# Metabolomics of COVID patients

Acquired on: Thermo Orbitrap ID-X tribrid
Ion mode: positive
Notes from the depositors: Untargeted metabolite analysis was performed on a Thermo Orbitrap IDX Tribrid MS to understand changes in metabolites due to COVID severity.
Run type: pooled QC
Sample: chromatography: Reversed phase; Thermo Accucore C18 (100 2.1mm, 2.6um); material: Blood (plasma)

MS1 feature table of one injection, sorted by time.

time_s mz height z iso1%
522 272.2010 3.7e5 1 27
522 299.1490 2.2e5 - -
522 165.0758 2.1e5 - -
523 308.1858 4.6e5 1 14
523 149.0961 3.8e5 - -
523 135.0805 3.1e5 - -
523 70.9807 7.5e5 - -
523 178.0863 3.0e5 - -
523 383.1013 2.7e5 1 17
523 416.3160 1.5e5 - -
524 371.0199 1.1e6 - -
525 325.1713 3.2e5 1 29
525 294.0955 2.0e5 - -
525 101.0086 1.4e6 - -
526 102.0551 1.5e6 - -
527 330.2276 1.7e5 - -
528 319.1290 1.7e5 - -
531 183.0992 2.4e5 - -
531 143.1067 5.4e5 1 12
531 245.0697 2.6e5 - -
531 218.0853 1.5e5 - -
532 235.0854 6.3e5 - -
532 152.9692 2.5e5 - -
532 293.0885 2.4e5 - -
532 153.0910 1.5e5 - -
532 70.9807 7.9e5 - -
532 300.2171 4.1e5 1 19
533 134.9587 1.2e6 1 4
535 411.1715 2.4e5 - -
535 101.0086 1.4e6 - -
535 253.0972 5.4e5 1 26
535 293.0905 2.7e5 - -
535 312.1707 2.0e5 - -
538 271.1653 7.9e5 1 16
538 461.9880 2.9e5 - -
539 350.0209 2.1e5 - -
539 169.0860 1.6e5 - -
539 158.0965 1.5e5 - -
540 154.1226 1.6e6 1 7
540 176.1047 1.8e5 - -
